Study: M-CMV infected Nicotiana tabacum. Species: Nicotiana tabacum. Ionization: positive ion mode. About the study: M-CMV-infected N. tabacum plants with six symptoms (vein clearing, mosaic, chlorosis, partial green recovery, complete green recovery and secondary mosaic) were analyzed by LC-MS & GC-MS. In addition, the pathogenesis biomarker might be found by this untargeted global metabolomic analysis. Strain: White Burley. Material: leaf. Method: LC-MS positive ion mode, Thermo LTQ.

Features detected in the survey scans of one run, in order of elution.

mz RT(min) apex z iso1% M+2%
371.3 3.18 2.1e4 - - -
179.2 3.18 1.7e4 - - -
400.2 3.19 4.6e4 - - -
554.1 3.19 4.1e4 1 47 -
193.1 3.19 3.6e4 - - -
323.3 3.19 2.0e4 - - -
324.2 3.19 1.9e4 - - -
504.5 3.19 1.5e4 - - -
405.2 3.19 1.4e4 - - -
107.0 3.19 1.4e4 - - -
297.0 3.19 1.4e4 - - -
86.4 3.20 3.5e4 - - -
260.2 3.20 2.6e4 - - -
318.2 3.20 2.5e4 - - -
222.1 3.20 1.9e4 - - -
227.1 3.20 1.7e4 - - -
208.1 3.20 1.6e4 - - -
332.3 3.20 1.5e4 - - -
688.3 3.20 7.2e4 1 34 10
710.5 3.20 1.3e4 - - -
511.4 3.21 3.2e4 - - -
262.2 3.21 2.4e4 - - -
379.1 3.21 2.3e4 - - -
276.2 3.21 1.7e4 - - -
354.2 3.21 1.4e4 - - -
394.5 3.21 1.3e4 - - -
384.0 3.21 1.3e4 - - -
538.3 3.22 2.5e4 - - -
447.5 3.22 2.5e4 - - -
705.1 3.22 2.3e4 - - -
337.2 3.22 2.0e4 - - -
321.5 3.22 1.4e4 - - -
654.2 3.22 1.4e4 - - -
299.2 3.22 6.8e4 - - -
171.1 3.22 4.1e4 - - -
156.0 3.22 3.0e4 - - -
300.2 3.22 2.7e4 - - -
483.8 3.22 1.9e4 - - -
451.9 3.22 1.3e4 - - -
363.2 3.22 1.3e4 - - -
517.0 3.23 2.9e4 1 38 -
255.2 3.23 2.6e4 - - -
298.1 3.23 2.0e4 - - -
426.0 3.24 2.5e4 - - -
303.5 3.24 2.2e4 - - -
700.2 3.24 2.2e4 1 56 26
248.1 3.24 1.9e4 - - -
510.6 3.24 1.9e4 - - -
421.8 3.24 1.5e4 - - -
375.2 3.24 2.0e4 - - -
370.5 3.24 1.8e4 - - -
101.1 3.24 1.7e4 - - -
405.5 3.24 1.3e4 - - -
275.2 3.24 1.3e4 - - -
807.7 3.24 1.3e4 1 53 -
204.2 3.25 6.1e4 - - -
190.1 3.25 5.2e4 - - -
347.4 3.25 4.3e4 - - -
346.3 3.25 2.3e4 - - -
359.1 3.25 1.9e4 - - -
578.2 3.25 1.6e4 - - -
390.5 3.25 1.5e4 - - -
577.2 3.25 1.4e4 - - -
334.2 3.25 1.4e4 - - -
342.2 3.25 1.4e4 - - -
384.4 3.25 1.3e4 - - -
496.7 3.25 1.3e4 - - -
434.3 3.26 2.4e4 - - -
365.3 3.26 1.8e4 - - -
457.7 3.26 1.3e4 - - -
423.3 3.26 4.0e4 1 28 -
231.1 3.26 2.8e4 - - -
293.2 3.26 2.5e4 - - -
518.7 3.26 2.4e4 - - -
221.0 3.26 2.3e4 - - -
487.2 3.26 1.9e4 - - -
351.2 3.26 1.6e4 - - -
365.8 3.26 1.6e4 - - -
604.1 3.26 1.6e4 1 49 -
364.8 3.26 1.6e4 - - -
492.2 3.26 1.5e4 - - -
226.2 3.27 5.5e4 1 27 -
194.1 3.27 5.1e4 - - -
630.9 3.27 4.2e4 1 18 18
228.1 3.27 1.9e4 - - -
295.3 3.28 4.6e4 - - -
540.1 3.28 3.2e4 - - -
945.4 3.28 2.4e4 1 60 -
630.4 3.28 2.3e4 - - -
525.5 3.28 1.5e4 1 43 -
460.5 3.28 1.4e4 - - -
292.3 3.28 1.3e4 - - -
541.2 3.28 2.4e4 - - -
257.1 3.28 2.0e4 - - -
462.7 3.28 1.6e4 - - -
396.4 3.28 1.5e4 - - -
451.5 3.28 1.4e4 - - -
240.1 3.29 6.9e4 - - -
268.1 3.29 6.8e4 1 21 -
438.1 3.29 2.8e4 - - -
273.2 3.29 2.4e4 - - -
264.2 3.29 1.4e4 - - -
418.1 3.29 1.4e4 - - -
341.3 3.29 1.4e4 - - -
439.4 3.29 1.4e4 - - -
340.3 3.29 1.4e4 - - -
458.7 3.30 7.4e4 - - -
250.2 3.30 2.9e4 - - -
519.2 3.30 1.8e4 - - -
249.1 3.30 1.7e4 - - -
481.4 3.30 2.5e4 - - -
92.4 3.31 2.8e4 - - -
361.3 3.31 1.4e4 - - -
247.2 3.32 4.8e4 - - -
374.2 3.32 3.8e4 - - -
462.4 3.32 3.2e4 - - -
86.3 3.32 2.9e4 - - -
463.4 3.32 2.8e4 1 48 -
313.2 3.32 1.4e4 - - -
438.6 3.32 1.3e4 - - -
337.0 3.32 2.1e4 - - -
222.1 3.32 2.0e4 - - -
119.0 3.33 2.3e4 - - -
332.3 3.33 2.2e4 - - -
276.2 3.33 1.6e4 - - -
362.3 3.33 1.5e4 - - -
245.2 3.33 1.4e4 - - -
436.0 3.33 1.3e4 - - -
295.9 3.34 4.4e4 - - -
174.1 3.34 3.7e4 - - -
309.3 3.34 1.8e4 - - -
408.1 3.34 1.7e4 - - -
254.1 3.34 1.6e4 - - -
144.1 3.34 1.4e4 - - -
688.3 3.35 7.4e4 1 44 16
704.2 3.35 5.0e4 - - -
246.0 3.35 3.1e4 - - -
303.3 3.35 3.0e4 - - -
244.1 3.35 1.9e4 - - -
364.3 3.35 1.9e4 - - -
710.5 3.35 1.8e4 - - -
282.2 3.35 1.6e4 - - -
308.3 3.35 1.3e4 - - -
294.3 3.35 2.1e4 - - -
94.2 3.36 5.1e4 - - -
315.3 3.36 2.9e4 - - -
316.2 3.36 2.2e4 - - -
520.3 3.36 1.7e4 - - -
307.2 3.37 4.6e4 - - -
129.1 3.38 2.0e4 - - -
268.1 3.38 3.0e4 - - -
147.1 3.38 2.3e4 - - -
178.1 3.38 2.2e4 - - -
262.2 3.38 1.9e4 - - -
471.4 3.38 1.3e4 - - -
235.2 3.39 4.4e4 - - -
343.3 3.39 3.2e4 - - -
229.1 3.39 3.0e4 - - -
230.1 3.39 2.1e4 - - -
429.4 3.39 1.9e4 - - -
329.3 3.39 1.5e4 - - -
578.6 3.39 1.5e4 - - -
431.3 3.39 1.3e4 - - -
252.2 3.40 2.8e4 - - -
257.2 3.40 2.6e4 - - -
148.0 3.40 2.3e4 - - -
427.4 3.40 1.3e4 - - -
538.1 3.41 2.4e4 1 56 -
426.2 3.41 1.9e4 - - -
349.2 3.41 1.5e4 - - -
543.5 3.41 1.4e4 1 46 -
685.7 3.41 1.3e4 - - -
413.5 3.41 1.3e4 - - -
552.1 3.41 2.5e4 1 44 -
296.3 3.41 2.3e4 - - -
458.3 3.41 1.8e4 - - -
412.3 3.41 1.6e4 - - -
246.1 3.42 3.2e4 - - -
256.2 3.42 2.5e4 - - -
227.1 3.42 1.4e4 - - -
718.2 3.43 3.2e4 - - -
716.6 3.43 2.0e4 - - -
298.1 3.43 6.6e4 - - -
717.1 3.43 1.8e4 - - -
272.2 3.44 6.1e4 1 26 -
303.2 3.44 4.3e4 - - -
92.2 3.44 2.8e4 - - -
224.1 3.44 2.6e4 - - -
182.8 3.45 6.4e4 - - -
173.1 3.45 5.8e4 - - -
86.4 3.45 4.7e4 - - -
389.3 3.45 3.3e4 - - -
258.2 3.45 2.7e4 - - -
388.3 3.45 1.8e4 - - -
448.2 3.45 1.8e4 - - -
124.9 3.45 1.7e4 - - -
873.4 3.45 1.5e4 - - -
312.1 3.45 1.3e4 - - -
191.1 3.46 2.4e4 - - -
284.2 3.46 1.8e4 - - -
263.2 3.46 1.6e4 - - -
434.2 3.46 1.3e4 - - -
175.0 3.46 4.2e4 - - -
219.1 3.46 3.7e4 - - -
381.4 3.46 2.5e4 - - -
359.1 3.46 2.0e4 - - -
382.6 3.46 1.3e4 - - -
313.3 3.47 7.3e4 - - -
608.5 3.47 6.2e4 1 37 17
146.1 3.47 2.2e4 - - -
326.2 3.48 6.4e4 - - -
378.1 3.48 4.0e4 - - -
377.3 3.48 3.6e4 - - -
383.3 3.48 3.2e4 1 35 -
331.2 3.48 2.6e4 - - -
379.2 3.48 2.1e4 - - -
382.3 3.48 1.6e4 - - -
285.2 3.48 1.6e4 - - -
363.2 3.48 1.4e4 - - -
176.1 3.49 3.3e4 - - -
407.3 3.49 2.5e4 1 38 -
208.1 3.49 2.5e4 - - -
288.2 3.49 2.1e4 - - -
274.2 3.49 1.6e4 - - -
376.2 3.49 1.5e4 - - -
360.2 3.49 1.3e4 - - -
118.0 3.50 5.4e4 - - -
90.1 3.50 4.0e4 - - -
347.3 3.50 2.7e4 - - -
293.3 3.50 2.1e4 - - -
342.3 3.50 2.1e4 - - -
430.2 3.50 1.4e4 - - -
543.5 3.50 1.4e4 - - -
538.1 3.51 4.8e4 1 40 23
292.2 3.51 3.7e4 - - -
232.0 3.51 3.6e4 - - -
366.3 3.51 1.6e4 - - -
328.3 3.51 1.4e4 - - -
442.4 3.51 1.3e4 - - -
115.1 3.51 2.0e4 - - -
297.0 3.51 1.7e4 - - -
116.0 3.52 5.6e4 - - -
327.3 3.52 2.4e4 - - -
361.3 3.52 1.9e4 - - -
128.1 3.52 1.7e4 - - -
305.2 3.53 4.1e4 - - -
213.1 3.53 3.0e4 - - -
306.2 3.53 2.2e4 - - -
122.1 3.53 1.9e4 - - -
310.1 3.53 1.3e4 - - -
322.2 3.54 2.0e4 - - -
355.4 3.54 1.5e4 - - -
349.2 3.54 1.5e4 - - -
667.9 3.54 2.4e4 1 23 -
394.4 3.54 2.3e4 - - -
350.2 3.54 1.8e4 - - -
395.4 3.54 1.7e4 - - -
580.8 3.55 2.6e4 - - -
470.2 3.55 2.3e4 - - -
335.2 3.56 5.3e4 1 27 -
666.4 3.56 3.8e4 - - -
518.2 3.56 5.6e4 1 46 -
296.0 3.56 3.6e4 - - -
86.3 3.56 2.2e4 - - -
290.2 3.56 2.1e4 - - -
523.6 3.56 1.3e4 - - -
178.2 3.57 6.1e4 - - -
344.4 3.57 5.9e4 1 37 -
839.4 3.57 4.5e4 - - -
161.0 3.57 4.0e4 - - -
177.5 3.57 2.7e4 - - -
248.1 3.57 1.8e4 - - -
510.4 3.57 1.7e4 - - -
333.2 3.57 1.6e4 - - -
356.2 3.57 1.3e4 - - -
294.2 3.58 3.1e4 - - -
313.2 3.58 2.4e4 - - -
355.3 3.58 2.4e4 - - -
329.4 3.58 2.0e4 - - -
312.4 3.58 1.9e4 - - -
454.1 3.58 1.7e4 - - -
334.1 3.58 1.4e4 - - -
166.2 3.58 7.5e4 - - -
611.2 3.58 7.2e4 - - -
613.0 3.58 5.0e4 - - -
299.2 3.58 3.8e4 - - -
320.2 3.58 2.5e4 - - -
406.3 3.58 2.1e4 - - -
617.3 3.58 2.1e4 - - -
405.3 3.58 2.0e4 - - -
296.2 3.58 1.9e4 - - -
726.4 3.58 1.6e4 - - -
469.7 3.58 1.5e4 - - -
275.2 3.58 1.5e4 - - -
419.2 3.58 1.5e4 - - -
511.4 3.58 1.3e4 - - -
447.2 3.59 6.9e4 - - -
579.1 3.59 4.7e4 - - -
451.1 3.59 3.9e4 1 40 -
413.5 3.59 3.0e4 - - -
444.2 3.59 2.4e4 - - -
411.3 3.59 2.4e4 - - -
221.0 3.59 2.3e4 - - -
338.1 3.59 2.2e4 - - -
456.5 3.59 1.8e4 - - -
254.2 3.59 1.7e4 - - -
618.2 3.59 1.7e4 - - -
340.2 3.59 1.6e4 - - -
453.1 3.59 1.6e4 - - -
339.2 3.59 1.5e4 - - -
830.4 3.59 1.3e4 - - -
460.3 3.59 1.3e4 - - -
475.5 3.60 6.7e4 1 42 -
594.2 3.60 6.4e4 - - -
597.0 3.60 6.1e4 1 49 29
596.1 3.60 5.1e4 - - -
580.3 3.60 5.0e4 - - -
416.2 3.60 4.8e4 - - -
417.3 3.60 4.5e4 1 44 -
316.2 3.60 4.5e4 1 24 -
414.1 3.60 4.3e4 - - -
448.0 3.60 3.9e4 - - -
270.2 3.60 3.9e4 - - -
337.1 3.60 3.7e4 - - -
407.3 3.60 3.6e4 - - -
332.3 3.60 3.3e4 - - -
268.1 3.60 3.2e4 - - -
348.3 3.60 3.1e4 - - -
608.7 3.60 2.9e4 - - -
240.1 3.60 2.4e4 - - -
615.3 3.60 2.4e4 1 62 -
472.1 3.60 2.4e4 1 48 -
307.3 3.60 1.9e4 - - -
582.4 3.60 1.8e4 - - -
443.2 3.60 1.8e4 - - -
289.2 3.60 1.7e4 - - -
867.4 3.60 1.6e4 - - -
466.3 3.60 1.5e4 - - -
484.2 3.60 1.4e4 - - -
635.3 3.60 1.3e4 - - -
595.1 3.60 6.4e4 - - -
315.3 3.60 6.2e4 - - -
165.2 3.60 5.1e4 - - -
235.1 3.60 4.9e4 - - -
98.8 3.60 4.8e4 - - -
420.3 3.60 4.3e4 1 31 -
337.4 3.60 4.2e4 - - -
228.1 3.60 4.1e4 - - -
375.4 3.60 3.8e4 - - -
414.4 3.60 3.8e4 - - -
358.4 3.60 3.8e4 - - -
331.3 3.60 3.6e4 - - -
450.4 3.60 3.2e4 - - -
342.9 3.60 3.2e4 - - -
359.3 3.60 3.1e4 - - -
226.1 3.60 2.9e4 - - -
609.7 3.60 2.8e4 - - -
255.2 3.60 2.8e4 - - -
267.2 3.60 2.6e4 - - -
353.4 3.60 2.5e4 - - -
487.3 3.60 2.5e4 1 30 -
565.2 3.60 2.4e4 1 29 -
467.2 3.60 2.4e4 - - -
409.3 3.60 2.3e4 - - -
303.4 3.60 2.2e4 - - -
363.3 3.60 2.1e4 - - -
600.1 3.60 1.9e4 - - -
685.4 3.60 1.8e4 - - -
649.2 3.60 1.7e4 - - -
265.2 3.60 1.6e4 - - -
347.3 3.60 1.5e4 - - -
814.8 3.60 1.4e4 - - -
572.7 3.60 1.4e4 - - -
474.1 3.60 1.3e4 - - -
445.1 3.61 5.7e4 - - -
314.5 3.61 3.9e4 - - -
405.0 3.61 3.9e4 - - -
448.3 3.61 3.8e4 - - -
516.7 3.61 3.5e4 - - -
457.5 3.61 2.9e4 - - -
324.4 3.61 2.2e4 - - -
330.4 3.61 2.0e4 - - -
614.4 3.61 1.8e4 - - -
318.3 3.61 1.7e4 - - -
592.4 3.61 1.7e4 - - -
584.4 3.61 1.6e4 - - -
440.1 3.61 1.5e4 - - -
261.2 3.61 1.5e4 - - -
818.1 3.61 1.3e4 - - -
628.4 3.61 1.3e4 - - -
467.8 3.61 1.3e4 - - -
593.2 3.62 2.0e4 - - -
538.2 3.62 1.6e4 - - -
437.3 3.62 1.6e4 - - -
134.1 3.62 7.0e4 - - -
292.2 3.62 3.8e4 - - -
295.8 3.62 3.4e4 - - -
140.1 3.62 2.0e4 - - -
326.3 3.62 1.4e4 - - -
285.2 3.63 3.7e4 - - -
